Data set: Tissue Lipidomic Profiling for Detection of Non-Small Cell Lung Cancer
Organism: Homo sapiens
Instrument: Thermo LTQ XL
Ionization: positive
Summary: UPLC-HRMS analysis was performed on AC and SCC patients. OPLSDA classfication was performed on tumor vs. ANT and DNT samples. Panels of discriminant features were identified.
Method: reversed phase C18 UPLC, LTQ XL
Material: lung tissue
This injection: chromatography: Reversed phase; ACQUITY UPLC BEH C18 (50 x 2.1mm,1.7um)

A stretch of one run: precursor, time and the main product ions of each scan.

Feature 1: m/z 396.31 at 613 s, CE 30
<masses>56.9824 63.0234 79.0555 92.9118 94.9583 114.9995 122.9080 127.0379 140.1178 158.2016 200.0378 235.9976 241.8071 263.0490 279.9932 283.7418 299.2911</masses>
<heights>0.37 0.44 0.40 0.43 0.38 0.42 0.37 0.31 0.36 0.40 0.38 0.39 0.43 0.43 0.37 1.00 0.39</heights>

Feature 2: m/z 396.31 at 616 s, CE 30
<masses>57.9217 63.0333 80.0185 105.8481 106.0170 110.9713 111.8407 167.8267 189.1520 196.1622 219.9498 234.8944 243.8741 246.1274 283.7411 287.0302</masses>
<heights>0.36 0.42 0.33 0.36 0.35 0.35 0.39 0.38 0.36 0.37 0.40 0.49 0.42 0.47 1.00 0.38</heights>

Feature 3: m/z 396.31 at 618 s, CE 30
<masses>59.0315 62.0910 63.8890 72.9725 73.0240 94.9679 98.0984 109.0600 115.8412 118.9287 128.9227 142.9324 152.8763 166.1082 265.7109 273.2764 277.9126 282.7314 283.7421 333.4129 393.6502</masses>
<heights>0.32 0.30 0.30 0.36 0.31 0.30 0.33 0.35 0.36 0.29 0.34 0.32 0.29 0.33 0.29 0.30 0.33 0.34 1.00 0.34 0.30</heights>

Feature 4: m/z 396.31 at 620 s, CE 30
<masses>53.0298 60.0452 75.0909 77.0688 85.9787 121.0360 160.8094 164.1321 266.8641 283.7421 283.8393 297.7222 309.8038 310.0153 319.7052 331.3051</masses>
<heights>0.34 0.30 0.31 0.43 0.35 0.33 0.32 0.34 0.30 1.00 0.36 0.32 0.35 0.32 0.33 0.36</heights>

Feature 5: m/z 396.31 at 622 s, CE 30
<masses>50.9268 100.1320 133.9491 134.9171 183.7847 187.1737 199.2210 220.1837 260.9043 283.7422 353.0173 371.1320 376.8527</masses>
<heights>0.38 0.39 0.38 0.42 0.44 0.40 0.46 0.42 0.47 1.00 0.45 0.41 0.49</heights>

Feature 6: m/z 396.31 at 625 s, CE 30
<masses>50.9055 75.9023 80.9659 105.8992 113.1369 124.9334 175.0752 225.8633 228.1040 236.8762 272.1340 280.9412 283.7416 291.0324 295.8332 300.8931 375.0768 383.8249</masses>
<heights>0.28 0.32 0.24 0.29 0.30 0.31 0.32 0.33 0.30 0.35 0.28 0.27 1.00 0.29 0.29 0.28 0.26 0.27</heights>

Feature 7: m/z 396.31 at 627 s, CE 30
<masses>51.0695 62.8910 63.9117 90.9388 113.0602 157.9967 183.9341 217.9858 254.7357 280.2886 283.7420 286.8181 314.1183 360.7060 365.8771</masses>
<heights>0.34 0.33 0.34 0.30 0.33 0.37 0.35 0.38 0.37 0.39 1.00 0.37 0.41 0.34 0.33</heights>

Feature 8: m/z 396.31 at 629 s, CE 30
<masses>73.0140 80.0289 80.9355 95.0134 105.8533 160.8091 276.2439 283.7419 285.0242 291.3170 307.0253 310.6630 335.2430 338.6622 356.4214 384.3537</masses>
<heights>0.60 0.57 0.50 0.60 0.55 0.66 0.70 1.00 0.56 0.57 0.63 0.76 0.70 0.59 0.64 0.67</heights>

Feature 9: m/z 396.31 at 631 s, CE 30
<masses>54.9566 56.9147 71.0912 71.9469 77.0941 139.1575 146.1894 153.8513 166.9541 261.2470 283.7414 295.9000 310.3423 314.3431 334.8199 360.1149</masses>
<heights>0.49 0.48 0.52 0.55 0.51 0.55 0.51 0.42 0.52 0.55 1.00 0.52 0.46 0.53 0.60 0.57</heights>

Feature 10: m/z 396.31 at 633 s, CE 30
<masses>58.0024 73.8816 74.0065 74.9941 77.0477 83.0014 88.8706 92.9848 98.0056 109.1109 138.1024 147.8912 213.0951 219.8903 229.2690 234.1487 283.7416 320.9717 327.2969 337.1447</masses>
<heights>0.31 0.29 0.29 0.34 0.29 0.31 0.33 0.34 0.30 0.35 0.30 0.34 0.30 0.37 0.31 0.32 1.00 0.31 0.33 0.34</heights>

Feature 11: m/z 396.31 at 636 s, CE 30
<masses>58.9754 59.9868 63.0448 84.9953 90.9977 127.0151 139.9091 151.9266 154.9633 163.1207 198.2006 202.9244 221.1623 283.7416 304.9061 306.2657 330.2516 346.1196 388.1935</masses>
<heights>0.46 0.52 0.53 0.49 0.47 0.44 0.48 0.41 0.43 0.44 0.46 0.50 0.41 1.00 0.52 0.60 0.43 0.54 0.45</heights>

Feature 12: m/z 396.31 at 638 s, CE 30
<masses>52.0075 53.0668 55.0801 70.9359 72.9897 75.9659 80.8878 82.0050 118.0230 210.0358 276.8567 280.1118 281.8120 283.7417 360.3399 380.3085</masses>
<heights>0.22 0.40 0.32 0.39 0.32 0.38 0.29 0.35 0.33 0.32 0.27 0.35 0.36 1.00 0.27 0.27</heights>

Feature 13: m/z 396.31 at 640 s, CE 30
<masses>68.9693 111.0312 118.9538 141.1862 148.8945 149.1293 157.0769 166.8281 188.9279 205.2073 219.2806 249.1681 283.7407 305.3036 312.0640 354.8792 385.1488</masses>
<heights>0.28 0.30 0.30 0.31 0.35 0.29 0.36 0.32 0.31 0.33 0.28 0.29 1.00 0.28 0.32 0.29 0.30</heights>

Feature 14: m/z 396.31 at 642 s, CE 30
<masses>53.0589 75.9439 84.1145 88.9592 89.9212 90.9255 125.9247 153.0802 176.1178 219.2481 277.8513 283.7417 286.1033 294.0394 350.3218</masses>
<heights>0.27 0.28 0.29 0.27 0.24 0.28 0.31 0.29 0.30 0.30 0.27 1.00 0.28 0.31 0.30</heights>

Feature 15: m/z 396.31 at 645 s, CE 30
<masses>50.0722 53.0577 63.0067 70.9356 80.9566 81.9660 87.0795 100.0595 112.9577 162.1193 186.0308 226.1986 253.9900 264.9556 283.7416 283.7674 349.3157</masses>
<heights>0.27 0.27 0.25 0.32 0.34 0.26 0.24 0.37 0.26 0.27 0.28 0.27 0.28 0.31 1.00 0.23 0.27</heights>

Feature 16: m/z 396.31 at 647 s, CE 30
<masses>51.9244 66.9074 68.9090 84.1005 100.0071 112.1189 114.8928 116.8885 158.1172 181.9449 202.0100 283.7420 296.0757 304.0619 310.6608 334.6573 349.1131 382.7339</masses>
<heights>0.64 0.57 0.60 0.48 0.54 0.57 0.51 0.49 0.62 0.66 0.56 1.00 0.54 0.51 0.52 0.47 0.61 0.52</heights>

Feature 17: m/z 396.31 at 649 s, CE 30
<masses>52.0541 52.9628 53.0112 55.9867 70.9355 73.8921 76.9944 83.9396 84.9357 95.0574 95.9477 98.9080 111.8850 126.0315 150.8087 159.0740 192.0072 235.8500 270.8257 283.7418 315.8602 355.9458</masses>
<heights>0.28 0.26 0.26 0.22 0.30 0.27 0.25 0.29 0.22 0.23 0.37 0.24 0.29 0.27 0.32 0.27 0.31 0.29 0.26 1.00 0.34 0.28</heights>

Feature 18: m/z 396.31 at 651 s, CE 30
<masses>53.8925 57.9953 85.9131 89.9570 94.9022 105.0591 121.0537 121.8484 122.8648 163.8001 168.1063 170.9458 185.2017 207.1853 213.0545 214.7835 233.1336 262.7205 264.2788 283.7418 321.9008</masses>
<heights>0.35 0.30 0.30 0.32 0.30 0.35 0.37 0.32 0.38 0.28 0.36 0.31 0.37 0.38 0.32 0.35 0.33 0.41 0.36 1.00 0.31</heights>

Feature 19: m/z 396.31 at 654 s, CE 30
<masses>61.9713 69.8968 73.0329 116.0022 137.9835 148.9689 162.1299 197.1499 209.2513 224.7832 252.9412 278.8558 283.7412 294.8744 349.2594 357.0258 370.3025</masses>
<heights>0.33 0.37 0.33 0.37 0.38 0.39 0.40 0.37 0.44 0.34 0.35 0.35 1.00 0.33 0.46 0.39 0.36</heights>

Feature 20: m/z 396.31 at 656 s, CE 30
<masses>51.8985 54.8943 64.0963 64.9325 70.9357 75.0130 82.9354 84.0516 154.1571 214.9976 229.1357 283.7413 382.0904</masses>
<heights>0.27 0.29 0.38 0.36 0.39 0.30 0.35 0.30 0.30 0.33 0.29 1.00 0.30</heights>

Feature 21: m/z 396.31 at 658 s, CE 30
<masses>50.0261 71.0741 74.9660 97.9258 124.0784 169.2089 172.1570 215.8439 228.8926 249.8084 259.2924 273.9897 283.7415 296.0223 300.9918 306.0970 309.1201 315.8486 318.3066</masses>
<heights>0.30 0.33 0.39 0.31 0.33 0.32 0.37 0.29 0.35 0.37 0.35 0.32 1.00 0.38 0.36 0.34 0.35 0.37 0.35</heights>

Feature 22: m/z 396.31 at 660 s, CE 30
<masses>54.0822 56.9237 70.9358 74.0543 87.0959 88.9142 106.0471 111.9471 115.1571 119.8707 120.1073 152.9122 155.8569 176.0455 178.8693 211.9895 235.2798 249.1722 256.3110 279.0342 283.7420 319.6802 333.7393 348.9412 356.2141 376.7275 393.8715 394.6707</masses>
<heights>0.26 0.36 0.40 0.30 0.29 0.27 0.30 0.32 0.31 0.31 0.28 0.28 0.28 0.28 0.34 0.31 0.28 0.30 0.30 0.32 1.00 0.33 0.31 0.29 0.29 0.33 0.33 0.28</heights>

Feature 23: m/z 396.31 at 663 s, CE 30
<masses>54.0534 57.0487 83.0173 87.9242 94.9911 116.0097 199.1638 207.0602 259.8457 274.9727 283.7415 291.0301 317.7447 319.1245 332.1691 353.7110 361.1137 367.7207 376.9886</masses>
<heights>0.26 0.25 0.32 0.24 0.38 0.29 0.25 0.31 0.30 0.29 1.00 0.30 0.30 0.31 0.29 0.31 0.29 0.30 0.29</heights>

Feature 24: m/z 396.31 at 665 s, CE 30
<masses>62.0061 88.9115 103.8621 112.1471 119.9017 153.1741 176.1855 218.0805 243.7976 261.9234 275.2388 283.7418 286.1878 346.1403 364.1849 393.2989</masses>
<heights>0.53 0.47 0.38 0.43 0.45 0.43 0.43 0.44 0.47 0.64 0.46 1.00 0.45 0.45 0.45 0.45</heights>

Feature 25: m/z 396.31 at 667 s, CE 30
<masses>53.9962 54.0373 62.0421 106.0366 121.1307 132.0940 139.0113 184.0922 208.2018 228.1663 241.8192 245.7424 266.9008 283.7415 285.0103 295.1702 347.7455 356.2906</masses>
<heights>0.31 0.26 0.30 0.32 0.27 0.26 0.32 0.29 0.31 0.28 0.29 0.34 0.32 1.00 0.30 0.29 0.26 0.32</heights>

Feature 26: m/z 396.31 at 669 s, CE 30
<masses>53.0276 63.9016 68.0228 68.0401 68.9194 88.0099 95.1017 101.0708 113.8508 123.8934 147.0711 150.8048 164.0169 186.1238 204.9167 242.2066 281.8542 283.7415 288.1632 297.0487 301.3754 340.6636 361.0538 385.9334</masses>
<heights>0.34 0.32 0.35 0.35 0.38 0.30 0.34 0.34 0.37 0.36 0.33 0.32 0.32 0.37 0.40 0.34 0.36 1.00 0.34 0.39 0.33 0.38 0.37 0.40</heights>

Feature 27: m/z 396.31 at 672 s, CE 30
<masses>62.0607 70.9358 73.0633 87.1000 92.1213 108.9390 152.9537 157.8169 170.0295 170.8107 187.0962 235.7322 246.8038 253.8195 263.2199 283.7409 336.8221 338.9776 352.7891 356.7829 394.2365</masses>
<heights>0.35 0.34 0.27 0.25 0.26 0.24 0.34 0.25 0.26 0.31 0.22 0.24 0.24 0.25 0.23 1.00 0.26 0.25 0.28 0.25 0.25</heights>

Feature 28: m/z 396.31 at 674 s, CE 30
<masses>52.9256 65.0389 66.0106 67.9697 72.9205 73.0681 77.9550 82.1136 83.9814 95.8789 131.1420 133.0213 151.8051 162.1751 172.8828 256.0990 271.7480 277.9498 280.0219 283.7423 286.7604 383.2240</masses>
<heights>0.32 0.30 0.31 0.34 0.30 0.32 0.31 0.31 0.40 0.28 0.31 0.34 0.32 0.36 0.29 0.34 0.36 0.32 0.32 1.00 0.33 0.36</heights>

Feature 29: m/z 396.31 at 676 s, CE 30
<masses>56.0171 56.9714 58.0488 61.9256 165.1877 213.9485 224.1559 227.1898 237.7621 247.1332 262.1370 264.8105 267.9712 283.7412 317.2011 341.6685</masses>
<heights>0.47 0.48 0.53 0.49 0.48 0.50 0.46 0.43 0.51 0.58 0.50 0.45 0.48 1.00 0.52 0.51</heights>

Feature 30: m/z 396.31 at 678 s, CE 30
<masses>52.9007 63.9998 69.9091 80.9700 88.0279 130.8389 159.1224 170.8726 183.1364 190.2047 199.1830 211.8383 220.9610 222.7580 240.2917 277.9387 283.7414 318.2583 320.2421 328.1800 331.9058 356.7410</masses>
<heights>0.46 0.41 0.39 0.39 0.40 0.49 0.44 0.51 0.55 0.40 0.39 0.44 0.42 0.45 0.38 0.44 1.00 0.42 0.53 0.42 0.40 0.41</heights>

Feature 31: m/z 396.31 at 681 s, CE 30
<masses>78.0000 106.9780 108.0066 121.8727 133.8969 152.1146 176.8916 185.2314 194.2254 196.1542 208.9888 263.8453 268.0551 283.7407 283.9689 371.1532</masses>
<heights>0.41 0.37 0.44 0.40 0.42 0.46 0.47 0.43 0.44 0.54 0.47 0.46 0.37 1.00 0.41 0.40</heights>

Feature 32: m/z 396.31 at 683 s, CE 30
<masses>61.9041 62.0198 62.0604 87.0531 96.0035 97.0367 103.9330 105.1407 123.9646 138.8876 141.0134 144.1125 157.8346 161.0758 224.7453 239.0046 241.8235 242.9573 274.2022 282.2565 283.7414</masses>
<heights>0.58 0.60 0.64 0.60 0.58 0.55 0.68 0.67 0.52 0.60 0.54 0.65 0.52 0.67 0.62 0.56 0.65 0.66 0.55 0.62 1.00</heights>

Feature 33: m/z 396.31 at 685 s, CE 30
<masses>59.0714 66.0132 76.9758 84.9823 98.0400 132.8448 137.1791 145.0365 226.0372 236.8794 264.1152 275.2143 283.7413 285.8633 308.3806 362.7081</masses>
<heights>0.30 0.30 0.33 0.28 0.31 0.31 0.34 0.31 0.30 0.33 0.33 0.32 1.00 0.31 0.33 0.32</heights>

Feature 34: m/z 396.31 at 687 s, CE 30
<masses>50.0703 67.9956 78.0080 102.8759 121.9663 174.8584 187.7852 189.8406 228.2859 274.2037 283.7418 356.1718 369.2129</masses>
<heights>0.53 0.65 0.63 0.59 0.57 0.55 0.58 0.59 0.56 0.54 1.00 0.56 0.58</heights>

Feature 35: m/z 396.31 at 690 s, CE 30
<masses>53.0750 73.8820 78.9858 81.0183 90.0691 92.8849 97.1048 109.1088 115.0337 120.1392 151.1266 165.1124 171.0639 174.1958 189.1298 190.0310 217.8680 246.0761 247.8062 259.0608 267.8076 283.7418 283.9138 301.6833 334.8918 339.9103 371.0235</masses>
<heights>0.28 0.35 0.35 0.31 0.36 0.32 0.39 0.28 0.34 0.34 0.42 0.34 0.34 0.32 0.39 0.35 0.37 0.33 0.27 0.32 0.32 1.00 0.37 0.34 0.29 0.30 0.36</heights>

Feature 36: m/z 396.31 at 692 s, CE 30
<masses>54.9574 59.0809 61.0775 69.0014 77.9120 88.0050 101.8611 107.1238 118.8351 134.1310 157.9937 164.1987 174.9472 257.9158 283.7411 296.3102 333.0775 346.2144 366.4179</masses>
<heights>0.37 0.33 0.35 0.39 0.33 0.38 0.38 0.43 0.45 0.37 0.38 0.37 0.44 0.41 1.00 0.36 0.41 0.39 0.47</heights>

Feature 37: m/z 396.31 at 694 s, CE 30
<masses>57.9710 80.9602 102.0217 111.1153 181.0618 192.8653 204.8711 211.8237 213.7514 231.0010 231.0629 243.7609 276.3415 281.7456 283.7412 291.6817 305.1301 314.9280 375.8798 377.9033</masses>
<heights>0.30 0.32 0.38 0.32 0.32 0.36 0.31 0.31 0.30 0.31 0.29 0.30 0.40 0.36 1.00 0.28 0.35 0.30 0.30 0.28</heights>

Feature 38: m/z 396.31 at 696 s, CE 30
<masses>60.9245 67.9366 71.9724 78.1000 80.0346 80.8730 90.1267 95.1078 100.0285 102.8506 131.8890 259.8734 283.7415</masses>
<heights>0.25 0.27 0.34 0.32 0.27 0.28 0.29 0.35 0.26 0.34 0.31 0.31 1.00</heights>

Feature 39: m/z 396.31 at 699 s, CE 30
<masses>81.9285 145.9184 194.7756 222.2767 266.1897 283.7407 287.3592 315.8484 342.6787 347.1861 372.7086 383.8536</masses>
<heights>0.38 0.37 0.42 0.48 0.35 1.00 0.41 0.40 0.42 0.46 0.33 0.36</heights>

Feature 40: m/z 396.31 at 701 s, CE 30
<masses>59.0209 96.0013 101.9886 115.9726 127.8565 160.9003 188.0422 192.0437 208.2543 219.0372 223.9001 283.7412 302.7544 322.9624 393.0716</masses>
<heights>0.34 0.42 0.39 0.39 0.40 0.42 0.37 0.42 0.41 0.47 0.39 1.00 0.37 0.41 0.39</heights>

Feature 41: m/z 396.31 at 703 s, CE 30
<masses>51.8933 104.0927 109.9705 110.0302 120.9754 132.8831 188.8722 212.2284 231.7882 265.7931 270.7457 283.7415 285.8582 308.7071 329.9453 357.3885 366.2448 367.9168 387.6806</masses>
<heights>0.26 0.27 0.23 0.23 0.26 0.29 0.21 0.22 0.25 0.22 0.25 1.00 0.22 0.26 0.29 0.24 0.28 0.25 0.26</heights>

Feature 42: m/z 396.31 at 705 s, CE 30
<masses>55.9896 63.9254 63.9668 72.9530 75.9977 80.8866 94.0319 96.0757 110.1201 119.0283 134.0872 137.1646 165.0432 196.0436 209.8565 212.1946 234.9186 271.7674 283.7419 290.0258 300.0714 306.1905 307.2398 328.7328 335.1039 343.8641 346.7185</masses>
<heights>0.32 0.26 0.30 0.31 0.33 0.34 0.30 0.30 0.33 0.34 0.35 0.33 0.31 0.33 0.33 0.43 0.30 0.33 1.00 0.28 0.31 0.35 0.33 0.36 0.36 0.32 0.32</heights>

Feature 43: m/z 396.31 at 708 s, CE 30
<masses>58.0594 70.9358 80.9150 80.9168 82.8732 93.9876 94.9384 108.1047 153.8946 161.8267 169.9322 172.1394 262.9041 283.7417 283.9555 290.9911 342.7116 353.0694 377.9535</masses>
<heights>0.28 0.44 0.25 0.28 0.33 0.35 0.35 0.31 0.27 0.35 0.42 0.29 0.40 1.00 0.31 0.29 0.31 0.41 0.30</heights>

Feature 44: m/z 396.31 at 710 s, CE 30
<masses>54.9072 57.9336 87.9130 91.9513 138.0857 140.8340 149.9140 177.9351 181.0356 186.0177 190.9123 212.2168 246.9892 262.8350 270.9605 283.7418 338.2426 360.7911 385.1531</masses>
<heights>0.28 0.27 0.31 0.30 0.27 0.25 0.33 0.30 0.28 0.28 0.26 0.34 0.30 0.29 0.28 1.00 0.29 0.32 0.26</heights>

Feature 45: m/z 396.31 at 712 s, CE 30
<masses>52.0105 55.9493 57.0447 58.0598 60.0307 65.9309 67.9877 70.9359 85.9442 134.9165 168.8967 174.2037 210.9839 283.7424 283.7798 302.9592 305.1074 310.9237 377.3546</masses>
<heights>0.23 0.23 0.28 0.25 0.22 0.22 0.26 0.31 0.27 0.27 0.25 0.27 0.25 1.00 0.27 0.22 0.23 0.25 0.26</heights>

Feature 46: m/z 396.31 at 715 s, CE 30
<masses>70.9358 74.0767 87.9203 107.0688 116.1247 121.0220 140.8356 140.8376 155.0424 178.1820 191.0622 210.7527 224.9672 229.9850 235.0139 283.7418 306.0773 320.2734</masses>
<heights>0.47 0.28 0.30 0.29 0.28 0.31 0.25 0.26 0.25 0.29 0.34 0.31 0.37 0.32 0.33 1.00 0.36 0.31</heights>

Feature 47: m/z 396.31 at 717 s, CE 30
<masses>51.9718 68.0055 81.9463 99.1292 111.9223 126.8310 148.0114 148.9165 190.8534 202.0415 205.9593 208.2669 212.1219 270.1564 283.7418 314.0110 319.8337 329.8047 347.8420 379.2239</masses>
<heights>0.28 0.27 0.34 0.32 0.30 0.27 0.34 0.32 0.31 0.30 0.32 0.38 0.31 0.31 1.00 0.32 0.35 0.32 0.31 0.30</heights>

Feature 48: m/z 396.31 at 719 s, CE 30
<masses>61.9850 64.0062 65.0116 65.9279 67.9247 72.9290 75.0146 97.9175 116.1078 120.9691 128.0668 148.9725 161.1365 174.2150 194.1302 245.8409 266.2958 268.7920 274.2982 283.7411 343.3502</masses>
<heights>0.35 0.40 0.35 0.39 0.30 0.38 0.37 0.34 0.42 0.38 0.38 0.36 0.34 0.38 0.36 0.34 0.36 0.34 0.36 1.00 0.42</heights>

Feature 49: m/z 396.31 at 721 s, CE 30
<masses>50.9563 54.0064 54.0308 67.9174 67.9554 77.0829 85.0795 86.0121 90.0530 100.0793 109.0236 111.1039 135.0964 199.1324 206.0060 225.8446 243.1150 258.9075 283.7420 297.6802 301.8564 353.9226 378.2965</masses>
<heights>0.41 0.32 0.35 0.39 0.47 0.45 0.39 0.48 0.43 0.36 0.40 0.49 0.44 0.58 0.40 0.43 0.41 0.46 1.00 0.42 0.43 0.41 0.41</heights>

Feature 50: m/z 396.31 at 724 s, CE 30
<masses>60.9043 70.9357 75.0139 77.8710 80.0737 80.8810 91.9559 105.8645 109.8852 111.9165 112.9525 116.9073 117.8898 123.8445 125.0980 125.9099 166.9466 171.8536 172.9395 217.9977 221.9543 237.0097 241.8131 283.7420 343.1180 361.3595 369.4089 393.3719</masses>
<heights>0.30 0.28 0.36 0.29 0.28 0.34 0.30 0.32 0.31 0.29 0.30 0.26 0.31 0.32 0.30 0.31 0.32 0.29 0.28 0.28 0.31 0.34 0.32 1.00 0.28 0.29 0.27 0.31</heights>

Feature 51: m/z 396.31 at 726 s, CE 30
<masses>75.9270 76.1050 84.1186 90.0291 90.9360 95.8547 110.0104 133.1265 140.9692 163.0126 168.7947 258.2320 258.9647 274.2254 283.7415 284.7095 297.2287 313.8646 340.1780 348.2430 371.3207 391.3499</masses>
<heights>0.34 0.32 0.33 0.31 0.35 0.33 0.35 0.33 0.31 0.32 0.39 0.31 0.31 0.33 1.00 0.38 0.38 0.36 0.34 0.30 0.31 0.34</heights>
